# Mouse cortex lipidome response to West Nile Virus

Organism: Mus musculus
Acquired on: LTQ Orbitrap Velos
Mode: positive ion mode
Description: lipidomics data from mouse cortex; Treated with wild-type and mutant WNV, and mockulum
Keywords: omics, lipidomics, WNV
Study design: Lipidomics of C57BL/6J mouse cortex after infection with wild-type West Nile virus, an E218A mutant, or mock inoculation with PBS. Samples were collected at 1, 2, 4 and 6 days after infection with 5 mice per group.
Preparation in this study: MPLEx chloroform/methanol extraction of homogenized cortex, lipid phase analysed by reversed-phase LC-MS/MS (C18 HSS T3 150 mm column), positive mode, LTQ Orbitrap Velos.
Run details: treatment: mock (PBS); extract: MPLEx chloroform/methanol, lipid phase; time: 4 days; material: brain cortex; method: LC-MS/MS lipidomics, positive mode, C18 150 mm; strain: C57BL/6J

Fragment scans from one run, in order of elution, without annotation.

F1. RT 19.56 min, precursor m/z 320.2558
MZ, Relative intensity
148.966, 14
151.076, 54
152.186, 49
156.994, 16
210.909, 17
216.266, 14
222.104, 21
262.264, 33
274.242, 26
275.028, 22
278.271, 17
292.364, 18
302.178, 100
303.259, 64

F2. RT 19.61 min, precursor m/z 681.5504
MZ, Relative intensity
280.240, 11
292.287, 17
310.234, 9
341.154, 10
393.276, 8
451.440, 12
457.239, 11
527.205, 11
583.659, 9
596.126, 24
622.435, 20
623.573, 100
631.331, 9
663.525, 40

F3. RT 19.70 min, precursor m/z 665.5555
MZ, Relative intensity
313.134, 18
341.236, 13
402.994, 27
525.422, 44
577.440, 19
578.473, 15
589.323, 19
604.583, 25
605.224, 100
607.639, 34
609.578, 26
621.361, 17
647.385, 34
648.489, 27

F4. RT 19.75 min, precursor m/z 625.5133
MZ, Relative intensity
300.001, 6
330.264, 6
339.195, 15
359.402, 5
440.361, 10
444.274, 6
445.241, 15
463.338, 6
467.481, 15
499.254, 5
540.308, 38
571.732, 6
589.403, 12
607.448, 100

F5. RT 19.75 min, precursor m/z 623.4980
MZ, Relative intensity
184.073, 100
185.077, 18
265.008, 5
283.019, 16
341.303, 7
373.212, 7
443.255, 13
623.501, 24

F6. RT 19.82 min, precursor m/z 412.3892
MZ, Relative intensity
107.897, 19
142.023, 26
151.111, 32
198.129, 22
220.088, 100
242.095, 78
260.199, 42
301.106, 45
301.141, 76
328.081, 85
352.216, 47
370.125, 39
395.213, 75
401.935, 19

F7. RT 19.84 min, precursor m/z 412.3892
MZ, Relative intensity
111.139, 7
227.104, 6
301.117, 17
315.323, 5
341.362, 8
342.414, 5
367.258, 4
371.084, 13
373.211, 8
377.238, 11
384.325, 4
395.187, 100
396.232, 4

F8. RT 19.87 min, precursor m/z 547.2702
MZ, Relative intensity
220.951, 9
487.331, 10
490.203, 4
491.164, 100
502.407, 5
528.322, 9
529.410, 39
530.388, 14

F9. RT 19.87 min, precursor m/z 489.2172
MZ, Relative intensity
117.010, 4
147.020, 16
165.031, 7
321.028, 67
377.091, 100
433.153, 22
489.216, 35

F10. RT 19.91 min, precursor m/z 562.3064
MZ, Relative intensity
390.273, 11
421.382, 11
422.147, 5
433.048, 100
442.869, 5
470.226, 7
499.426, 8
504.591, 11
506.252, 31
517.335, 7
543.509, 9
544.457, 37
545.446, 12
552.927, 11

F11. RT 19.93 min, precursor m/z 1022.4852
MZ, Relative intensity
434.276, 25
738.283, 26
815.764, 29
837.790, 23
880.366, 22
902.511, 56
932.760, 27
935.517, 100
936.516, 22
937.575, 80
946.563, 24
963.640, 26
1003.599, 34
1004.516, 40

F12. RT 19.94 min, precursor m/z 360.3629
MZ, Relative intensity
91.054, 11
268.300, 21
360.363, 100

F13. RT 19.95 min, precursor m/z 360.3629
MZ, Relative intensity
91.104, 6
220.005, 7
268.325, 100
269.330, 87
318.715, 4
343.232, 24
344.189, 39

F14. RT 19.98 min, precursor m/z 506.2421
MZ, Relative intensity
365.380, 82
373.233, 5
433.268, 8
461.198, 16
488.357, 32
489.299, 100

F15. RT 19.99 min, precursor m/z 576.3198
MZ, Relative intensity
119.085, 100
133.065, 13
263.128, 13

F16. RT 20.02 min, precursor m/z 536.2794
MZ, Relative intensity
149.045, 34
184.073, 44
244.997, 15
247.001, 10
281.051, 30
299.061, 41
321.028, 10
322.032, 14
323.033, 14
344.976, 13
378.094, 29
379.096, 39
434.156, 40
435.159, 100

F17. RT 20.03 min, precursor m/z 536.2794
MZ, Relative intensity
281.013, 7
433.094, 9
434.151, 45
435.101, 100
480.174, 13
490.482, 5
491.245, 12
503.061, 12
518.927, 34

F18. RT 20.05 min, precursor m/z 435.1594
MZ, Relative intensity
171.095, 9
246.951, 9
279.095, 7
280.054, 9
281.054, 14
321.012, 9
321.985, 12
322.915, 41
324.772, 8
337.188, 9
378.072, 26
379.071, 100
417.330, 6
418.416, 10

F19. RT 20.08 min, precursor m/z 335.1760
MZ, Relative intensity
197.092, 5
213.119, 10
215.249, 8
223.024, 22
224.054, 6
239.109, 5
243.108, 39
249.125, 6
271.320, 25
277.117, 16
279.008, 100
281.144, 5

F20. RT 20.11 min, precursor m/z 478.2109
MZ, Relative intensity
109.065, 8
118.055, 6
127.111, 8
137.000, 10
155.010, 16
184.073, 29
295.928, 6
311.989, 6
341.311, 7
377.088, 7
391.171, 14
433.152, 100
448.978, 7
460.866, 6

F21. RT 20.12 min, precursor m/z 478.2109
MZ, Relative intensity
128.927, 5
313.375, 6
341.318, 16
342.244, 6
391.379, 5
399.329, 6
417.443, 5
419.281, 5
433.160, 100
446.462, 5
459.370, 26
460.406, 31
461.472, 12
463.042, 5

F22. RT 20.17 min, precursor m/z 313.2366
MZ, Relative intensity
186.104, 7
201.093, 4
241.172, 82
242.104, 4
257.238, 10
295.232, 100

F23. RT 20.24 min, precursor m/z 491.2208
MZ, Relative intensity
164.148, 3
184.074, 8
208.872, 3
264.040, 3
321.029, 3
322.031, 11
323.034, 12
373.210, 4
377.090, 5
378.093, 19
379.096, 39
434.158, 8
435.159, 32
491.220, 100

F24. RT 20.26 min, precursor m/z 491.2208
MZ, Relative intensity
341.279, 4
378.125, 5
379.108, 33
403.178, 9
429.272, 4
434.186, 34
435.190, 100
472.283, 5
473.367, 10

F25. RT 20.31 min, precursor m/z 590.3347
MZ, Relative intensity
449.273, 26
490.486, 9
527.429, 8
531.321, 9
532.313, 22
537.401, 9
545.374, 15
546.314, 7
547.309, 9
554.445, 10
555.450, 16
571.478, 47
572.480, 95
573.461, 100

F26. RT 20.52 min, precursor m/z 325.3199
MZ, Relative intensity
253.109, 10
280.230, 100
307.283, 10

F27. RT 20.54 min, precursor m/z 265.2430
MZ, Relative intensity
96.053, 5
110.105, 5
119.032, 5
123.125, 7
151.119, 10
166.108, 6
167.068, 6
176.091, 8
177.210, 9
209.012, 4
245.105, 11
247.119, 100

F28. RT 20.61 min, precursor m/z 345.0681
MZ, Relative intensity
106.086, 100
171.890, 41
174.811, 39
177.027, 45
264.725, 38
284.297, 40
330.802, 40

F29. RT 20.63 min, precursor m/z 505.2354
MZ, Relative intensity
219.154, 11
228.065, 26
236.068, 9
280.969, 16
341.409, 100
343.383, 58
348.921, 22
359.230, 18
384.360, 14
393.447, 30
407.452, 14
417.434, 12
422.988, 12
445.320, 14

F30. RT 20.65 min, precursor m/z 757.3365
MZ, Relative intensity
565.572, 18
566.244, 20
571.355, 28
573.658, 35
615.474, 53
616.452, 36
658.542, 30
669.426, 30
697.458, 56
698.432, 20
713.429, 34
714.455, 22
738.407, 100
739.445, 65

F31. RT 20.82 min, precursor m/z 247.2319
MZ, Relative intensity
125.045, 7
134.027, 5
151.074, 23
161.101, 23
165.192, 100
166.126, 11
190.148, 81
191.239, 18
205.255, 26

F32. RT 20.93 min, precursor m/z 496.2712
MZ, Relative intensity
184.076, 36
193.102, 8
217.080, 7
266.939, 5
298.064, 5
302.372, 14
372.111, 5
440.285, 8
449.504, 6
451.445, 10
460.212, 8
463.261, 6
478.237, 100
479.353, 9

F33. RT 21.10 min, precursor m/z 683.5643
MZ, Relative intensity
280.297, 13
294.279, 13
296.188, 9
346.312, 8
369.321, 8
498.396, 8
596.355, 34
598.309, 9
607.676, 14
625.430, 100
638.205, 10
665.343, 16
666.439, 22
675.003, 8

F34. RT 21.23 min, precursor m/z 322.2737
MZ, Relative intensity
95.086, 7
123.116, 7
134.123, 6
249.810, 5
304.022, 12
322.272, 100

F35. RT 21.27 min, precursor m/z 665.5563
MZ, Relative intensity
296.265, 48
337.352, 28
352.319, 45
465.247, 28
477.413, 33
479.419, 29
524.536, 38
605.597, 61
607.473, 100
609.413, 48
622.260, 62
629.558, 30
647.477, 46
648.689, 49

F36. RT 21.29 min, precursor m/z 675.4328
MZ, Relative intensity
349.163, 100
487.369, 4
563.150, 4
619.240, 21

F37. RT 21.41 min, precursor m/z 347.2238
MZ, Relative intensity
170.015, 9
205.998, 30
264.094, 43
330.158, 100

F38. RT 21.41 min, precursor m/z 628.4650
MZ, Relative intensity
133.086, 39
167.979, 4
177.112, 9
190.085, 4
264.269, 7
302.209, 2
334.233, 3
341.304, 4
347.229, 3
447.222, 6
487.337, 10
508.276, 14
585.322, 3
628.472, 100

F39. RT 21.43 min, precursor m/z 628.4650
MZ, Relative intensity
264.157, 6
341.294, 29
346.132, 6
415.299, 15
445.360, 6
487.348, 28
505.353, 9
508.229, 53
530.546, 13
536.591, 5
570.342, 6
585.334, 46
610.332, 21
611.505, 100

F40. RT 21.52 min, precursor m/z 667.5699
MZ, Relative intensity
294.215, 26
296.286, 41
354.272, 24
429.366, 28
454.004, 41
472.561, 24
526.254, 27
561.631, 33
584.312, 29
591.197, 24
609.461, 68
623.379, 41
649.464, 100
650.479, 35

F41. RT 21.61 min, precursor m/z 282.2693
MZ, Relative intensity
246.167, 6
247.170, 36
264.195, 16
265.165, 100

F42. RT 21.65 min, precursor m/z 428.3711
MZ, Relative intensity
267.226, 11
318.951, 7
369.268, 100
428.365, 57

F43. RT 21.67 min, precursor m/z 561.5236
MZ, Relative intensity
245.304, 9
264.267, 16
265.097, 13
280.247, 49
281.199, 58
282.331, 28
445.379, 8
473.225, 10
491.185, 34
503.234, 19
515.823, 8
531.267, 10
543.379, 100
544.396, 53

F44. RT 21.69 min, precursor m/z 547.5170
MZ, Relative intensity
146.982, 100
147.985, 7
207.997, 4
341.304, 23
342.308, 49
461.262, 8
488.281, 14

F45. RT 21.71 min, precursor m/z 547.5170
MZ, Relative intensity
268.144, 6
280.170, 15
487.250, 16
488.232, 100
489.323, 4
529.433, 11
530.400, 15

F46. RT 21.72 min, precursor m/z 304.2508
MZ, Relative intensity
106.856, 1
118.969, 1
272.034, 1
286.251, 1
304.250, 100

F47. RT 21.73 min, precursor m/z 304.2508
MZ, Relative intensity
135.042, 6
189.212, 6
216.193, 4
220.171, 5
262.173, 5
269.211, 35
272.207, 4
284.295, 4
286.321, 17
287.182, 100

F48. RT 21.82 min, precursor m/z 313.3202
MZ, Relative intensity
129.009, 14
183.053, 27
201.216, 15
205.008, 49
211.209, 26
213.116, 11
239.022, 14
253.014, 34
254.147, 16
267.173, 12
281.322, 30
285.215, 22
295.110, 100
296.176, 41

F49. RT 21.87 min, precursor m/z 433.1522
MZ, Relative intensity
208.982, 6
210.941, 5
215.068, 6
223.018, 8
244.996, 15
279.110, 23
318.969, 7
320.909, 100
321.965, 10
322.888, 50
335.223, 5
377.079, 92
415.388, 8
416.324, 7

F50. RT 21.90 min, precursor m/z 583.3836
MZ, Relative intensity
147.117, 4
219.174, 8
337.024, 12
338.027, 15
339.028, 15
393.086, 11
394.089, 24
395.091, 29
470.120, 10
471.124, 18
526.183, 23
527.186, 100

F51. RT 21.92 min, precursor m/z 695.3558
MZ, Relative intensity
257.108, 21
340.140, 25
356.252, 22
490.261, 46
555.616, 35
598.503, 58
599.643, 68
611.557, 20
635.564, 27
637.496, 100
659.119, 24
664.289, 33
678.488, 100
679.459, 35

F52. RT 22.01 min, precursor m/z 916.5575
MZ, Relative intensity
393.086, 6
525.180, 23
581.242, 100
637.303, 28

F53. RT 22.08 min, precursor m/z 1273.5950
MZ, Relative intensity
525.153, 12
581.239, 46
637.293, 100

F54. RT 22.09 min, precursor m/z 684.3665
MZ, Relative intensity
245.296, 4
284.274, 4
341.170, 5
359.026, 6
391.895, 4
449.937, 4
525.168, 7
526.183, 17
527.190, 15
581.223, 7
582.246, 28
583.249, 100
638.318, 5
639.310, 29

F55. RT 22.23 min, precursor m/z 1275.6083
MZ, Relative intensity
525.159, 18
526.150, 22
527.241, 10
581.267, 25
582.322, 51
583.275, 26
637.269, 77
638.339, 100
639.361, 67
640.441, 6

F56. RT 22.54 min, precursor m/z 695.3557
MZ, Relative intensity
184.118, 33
428.175, 18
462.358, 24
554.573, 28
579.328, 23
610.485, 21
637.344, 17
652.307, 24
658.496, 27
676.176, 32
677.625, 100
678.537, 59
679.150, 28
687.145, 36

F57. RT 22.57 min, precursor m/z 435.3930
MZ, Relative intensity
154.062, 42
171.111, 100
417.366, 5
418.374, 79

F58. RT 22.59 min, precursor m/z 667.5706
MZ, Relative intensity
262.114, 22
286.025, 27
325.080, 27
400.980, 23
465.336, 32
526.422, 23
547.224, 52
564.357, 39
569.721, 35
579.253, 30
622.451, 25
624.174, 26
649.441, 100
661.392, 27

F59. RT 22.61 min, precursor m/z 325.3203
MZ, Relative intensity
96.011, 62
106.853, 86
109.102, 73
140.866, 58
225.218, 55
226.814, 51
227.840, 64
307.313, 100

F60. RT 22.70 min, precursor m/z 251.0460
MZ, Relative intensity
95.088, 8
135.134, 13
155.105, 10
166.968, 5
175.055, 31
207.142, 10
215.143, 24
232.181, 12
233.205, 100
234.190, 9
